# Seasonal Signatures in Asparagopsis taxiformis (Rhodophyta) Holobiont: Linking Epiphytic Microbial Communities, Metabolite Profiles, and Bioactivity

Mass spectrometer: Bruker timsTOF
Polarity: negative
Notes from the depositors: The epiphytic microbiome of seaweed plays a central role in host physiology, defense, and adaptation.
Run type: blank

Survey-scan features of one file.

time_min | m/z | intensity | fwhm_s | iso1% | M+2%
10.97 | 767.624 | 2.1e3 | 8 | - | -
11.00 | 305.198 | 6.5e4 | 88 | 24 | 10
11.00 | 620.484 | 8.3e3 | 83 | - | -
11.00 | 831.675 | 7.7e3 | 85 | 73 | -
11.00 | 917.637 | 2.4e3 | 6 | - | -
11.00 | 514.361 | 2.0e3 | 90 | - | -
11.00 | 486.273 | 1.8e3 | 74 | - | -
11.00 | 747.544 | 1.7e3 | 32 | - | -
11.02 | 380.714 | 3.1e3 | 37 | - | -
11.02 | 591.431 | 1.9e3 | 78 | - | -
11.02 | 101.924 | 1.9e3 | 34 | - | -
11.02 | 680.450 | 1.9e3 | 31 | - | -
11.02 | 824.647 | 1.9e3 | 53 | - | -
11.02 | 171.103 | 1.6e3 | 56 | - | -
11.04 | 687.578 | 5.5e5 | 82 | - | -
11.04 | 677.550 | 2.1e5 | 74 | 51 | 52
11.04 | 689.581 | 1.1e5 | 84 | - | -
11.04 | 691.581 | 8.3e3 | 82 | - | -
11.04 | 716.612 | 7.7e3 | 73 | - | -
11.04 | 311.296 | 5.9e3 | 10 | - | -
11.04 | 141.017 | 5.5e3 | 50 | - | -
11.04 | 598.542 | 2.2e3 | 13 | - | -
11.04 | 144.965 | 2.1e3 | 186 | - | -
11.06 | 126.905 | 1.1e5 | 181 | - | -
11.06 | 579.358 | 2.6e4 | 96 | 45 | -
11.06 | 723.454 | 4.6e3 | 91 | 55 | -
11.06 | 403.325 | 3.8e3 | 99 | - | -
11.06 | 822.649 | 3.6e3 | 58 | - | -
11.06 | 759.618 | 3.3e3 | 68 | 59 | -
11.06 | 735.527 | 2.8e3 | 72 | - | -
11.06 | 549.423 | 1.9e3 | 57 | - | -
11.09 | 823.645 | 3.2e3 | 68 | - | -
11.09 | 833.677 | 2.8e3 | 87 | - | -
11.09 | 806.444 | 2.3e3 | 12 | 67 | -
11.09 | 707.580 | 2.2e3 | 78 | 55 | -
11.09 | 671.298 | 1.7e3 | 39 | - | -
11.11 | 116.929 | 9.6e5 | 37 | - | -
11.11 | 117.929 | 1.1e5 | 35 | - | -
11.11 | 114.934 | 4.9e4 | 35 | - | -
11.11 | 161.100 | 9.7e3 | 51 | 14 | -
11.11 | 759.509 | 6.5e3 | 32 | 58 | 36
11.11 | 760.438 | 2.7e3 | 12 | 72 | -
11.11 | 796.415 | 2.6e3 | 12 | 54 | -
11.11 | 157.124 | 2.5e3 | 86 | - | -
11.11 | 820.458 | 2.4e3 | 9 | - | -
11.11 | 487.269 | 2.4e3 | 93 | - | -
11.11 | 339.201 | 1.8e3 | 56 | - | -
11.11 | 337.311 | 1.8e3 | 5 | - | -
11.11 | 779.517 | 1.7e3 | 48 | - | -
11.13 | 654.461 | 1.1e4 | 75 | - | -
11.13 | 158.939 | 7.4e3 | 39 | - | -
11.13 | 100.926 | 7.1e3 | 31 | - | -
11.13 | 353.343 | 6.7e3 | 12 | 26 | -
11.13 | 101.934 | 4.7e3 | 73 | - | -
11.13 | 485.271 | 4.4e3 | 93 | - | -
11.13 | 383.353 | 3.7e3 | 93 | - | -
11.13 | 196.843 | 1.7e3 | 60 | - | -
11.13 | 159.940 | 1.7e3 | 13 | - | -
11.13 | 220.147 | 1.7e3 | 32 | - | -
11.13 | 688.268 | 1.6e3 | 5 | - | -
11.15 | 100.934 | 3.4e4 | 69 | - | -
11.15 | 115.921 | 6.2e3 | 55 | - | -
11.15 | 127.001 | 3.1e3 | 58 | - | -
11.15 | 292.892 | 2.6e3 | 22 | - | -
11.15 | 469.229 | 1.6e3 | 16 | - | -
11.17 | 434.309 | 2.5e4 | 8 | 26 | -
11.17 | 813.573 | 7.7e3 | 16 | 53 | 21
11.17 | 527.447 | 7.5e3 | 48 | 45 | -
11.17 | 789.530 | 4.7e3 | 18 | - | -
11.17 | 131.945 | 2.4e3 | 43 | - | -
11.17 | 232.925 | 2.4e3 | 54 | - | -
11.17 | 692.580 | 2.4e3 | 80 | - | -
11.17 | 343.020 | 2.3e3 | 6 | - | -
11.17 | 359.013 | 1.8e3 | 5 | - | -
11.19 | 130.944 | 1.8e4 | 74 | - | -
11.19 | 769.486 | 1.7e3 | 37 | - | -
11.21 | 799.557 | 6.5e3 | 16 | 46 | 21
11.21 | 665.536 | 2.2e3 | 35 | - | -
11.21 | 791.529 | 2.1e3 | 14 | - | -
11.21 | 239.094 | 2.0e3 | 65 | - | -
11.23 | 790.533 | 2.3e3 | 17 | - | -
11.23 | 871.487 | 1.7e3 | 9 | - | -
11.26 | 282.281 | 3.0e4 | 9 | 23 | -
11.26 | 625.507 | 1.7e3 | 18 | - | -
11.28 | 686.308 | 1.8e5 | 9 | 30 | 6
11.28 | 700.324 | 9.7e4 | 9 | 32 | 6
11.28 | 676.279 | 1.6e4 | 10 | 29 | 35
11.28 | 516.288 | 8.6e3 | 10 | 35 | -
11.28 | 672.273 | 6.9e3 | 9 | 31 | -
11.28 | 640.302 | 5.3e3 | 11 | 33 | -
11.28 | 476.276 | 4.1e3 | 9 | - | -
11.28 | 405.037 | 2.8e3 | 9 | - | -
11.28 | 556.301 | 2.1e3 | 8 | - | -
11.30 | 437.400 | 7.0e3 | 11 | 37 | -
11.30 | 578.515 | 6.6e3 | 13 | 46 | -
11.30 | 496.282 | 3.7e3 | 10 | - | -
11.30 | 624.521 | 2.9e3 | 14 | - | -
11.30 | 391.021 | 2.2e3 | 10 | - | -
11.30 | 332.296 | 1.8e3 | 5 | - | -
11.34 | 614.492 | 5.1e3 | 14 | 41 | 43
11.36 | 298.239 | 3.1e3 | 5 | - | -
11.36 | 124.924 | 2.8e3 | 38 | - | -
11.36 | 638.536 | 2.4e3 | 13 | - | -
11.38 | 126.922 | 2.6e3 | 38 | - | -
11.40 | 138.940 | 4.8e3 | 21 | - | -
11.41 | 720.295 | 2.0e3 | 7 | - | -
11.43 | 140.938 | 4.3e3 | 20 | - | -
11.43 | 591.463 | 1.6e3 | 11 | - | -
11.50 | 199.898 | 2.2e3 | 45 | - | -
11.52 | 198.898 | 1.2e4 | 44 | - | -
11.52 | 238.912 | 1.0e4 | 25 | - | -
11.54 | 236.916 | 1.2e4 | 18 | - | -
11.54 | 196.902 | 8.0e3 | 94 | - | -
11.54 | 237.916 | 2.7e3 | 15 | - | -
11.56 | 234.921 | 2.2e3 | 28 | - | -
11.59 | 176.885 | 2.6e3 | 21 | - | -
11.59 | 642.535 | 2.3e3 | 8 | - | -
11.61 | 318.885 | 5.3e3 | 16 | - | -
11.61 | 378.852 | 1.9e3 | 11 | - | -
11.61 | 666.579 | 1.8e3 | 19 | - | -
11.61 | 411.257 | 1.7e3 | 23 | - | -
11.63 | 176.950 | 3.2e3 | 27 | - | -
11.63 | 298.879 | 2.9e3 | 19 | - | -
11.63 | 338.762 | 1.6e3 | 16 | - | -
11.66 | 118.925 | 5.1e4 | 15 | - | -
11.66 | 174.887 | 6.2e3 | 22 | - | -
11.66 | 240.908 | 4.0e3 | 23 | - | -
11.66 | 320.881 | 3.7e3 | 16 | - | -
11.66 | 280.868 | 2.3e3 | 16 | - | -
11.66 | 174.954 | 2.1e3 | 16 | - | -
11.66 | 156.944 | 1.9e3 | 24 | - | -
11.68 | 122.970 | 3.9e4 | 11 | - | -
11.68 | 200.893 | 3.8e4 | 16 | - | -
11.68 | 277.875 | 1.2e4 | 20 | - | -
11.68 | 201.893 | 6.9e3 | 14 | - | -
11.68 | 119.924 | 5.6e3 | 12 | - | -
11.68 | 511.183 | 5.0e3 | 16 | 41 | -
11.68 | 418.811 | 4.8e3 | 17 | 30 | 44
11.68 | 217.854 | 4.0e3 | 42 | - | -
11.68 | 420.972 | 3.2e3 | 15 | - | -
11.68 | 202.891 | 3.0e3 | 17 | - | -
11.68 | 384.839 | 2.8e3 | 8 | - | -
11.68 | 438.817 | 2.7e3 | 16 | - | -
11.68 | 300.875 | 2.7e3 | 17 | - | -
11.68 | 382.843 | 2.4e3 | 13 | - | -
11.68 | 123.969 | 2.2e3 | 8 | - | -
11.68 | 340.833 | 2.0e3 | 10 | - | -
11.68 | 284.260 | 1.8e3 | 20 | - | -
11.68 | 358.845 | 1.7e3 | 16 | - | -
11.70 | 216.854 | 1.6e4 | 44 | - | -
11.70 | 180.941 | 7.6e3 | 16 | - | -
11.70 | 360.839 | 5.8e3 | 12 | - | -
11.70 | 416.815 | 4.1e3 | 21 | 37 | -
11.70 | 279.871 | 3.8e3 | 14 | - | -
11.70 | 242.904 | 2.4e3 | 11 | - | -
11.70 | 316.780 | 2.2e3 | 36 | - | -
11.70 | 214.860 | 2.2e3 | 41 | - | -
11.70 | 500.779 | 2.2e3 | 7 | - | -
11.70 | 322.877 | 2.0e3 | 10 | - | -
11.70 | 218.853 | 1.6e3 | 20 | - | -
11.73 | 276.875 | 5.7e4 | 20 | - | -
11.73 | 278.872 | 1.6e4 | 18 | - | -
11.73 | 135.895 | 1.6e4 | 27 | - | -
11.73 | 178.945 | 9.6e3 | 18 | - | -
11.73 | 137.892 | 5.7e3 | 23 | - | -
11.73 | 100.968 | 3.9e3 | 17 | - | -
11.73 | 160.935 | 2.4e3 | 14 | - | -
11.73 | 199.851 | 2.1e3 | 44 | - | -
11.75 | 436.821 | 3.2e3 | 19 | 42 | -
11.75 | 356.849 | 2.9e3 | 31 | - | -
11.75 | 294.832 | 2.5e3 | 10 | - | -
11.75 | 180.842 | 1.8e3 | 10 | - | -
11.77 | 134.895 | 1.3e5 | 26 | - | -
11.77 | 136.892 | 4.4e4 | 26 | - | -
11.77 | 256.847 | 6.3e3 | 21 | - | -
11.77 | 178.845 | 1.7e3 | 9 | - | -
11.79 | 226.831 | 8.6e3 | 29 | - | -
11.79 | 132.900 | 6.7e3 | 26 | - | -
11.80 | 354.853 | 4.4e3 | 23 | - | -
11.86 | 274.880 | 6.3e3 | 18 | - | -
11.86 | 196.869 | 3.4e3 | 16 | - | -
11.87 | 352.861 | 5.9e3 | 20 | - | -
11.87 | 342.828 | 1.8e3 | 22 | - | -
11.89 | 180.927 | 2.2e3 | 31 | - | -
11.89 | 116.972 | 1.8e3 | 18 | - | -
11.89 | 302.834 | 1.8e3 | 15 | - | -
11.93 | 246.899 | 4.8e3 | 18 | - | -
11.93 | 286.891 | 3.5e3 | 22 | - | -
11.93 | 118.952 | 2.3e3 | 36 | - | -
11.93 | 248.896 | 1.8e3 | 12 | - | -
11.95 | 429.214 | 3.1e3 | 13 | - | -
11.99 | 458.827 | 2.0e3 | 43 | - | -
12.00 | 340.799 | 1.9e3 | 21 | - | -
12.02 | 300.811 | 1.6e3 | 36 | - | -
12.04 | 234.872 | 3.4e3 | 18 | - | -
12.04 | 238.870 | 3.2e3 | 20 | - | -
12.04 | 237.871 | 3.1e3 | 15 | - | -
12.04 | 239.872 | 2.4e3 | 11 | - | -
12.04 | 236.870 | 2.0e3 | 20 | - | -
12.06 | 240.871 | 5.2e3 | 17 | - | -
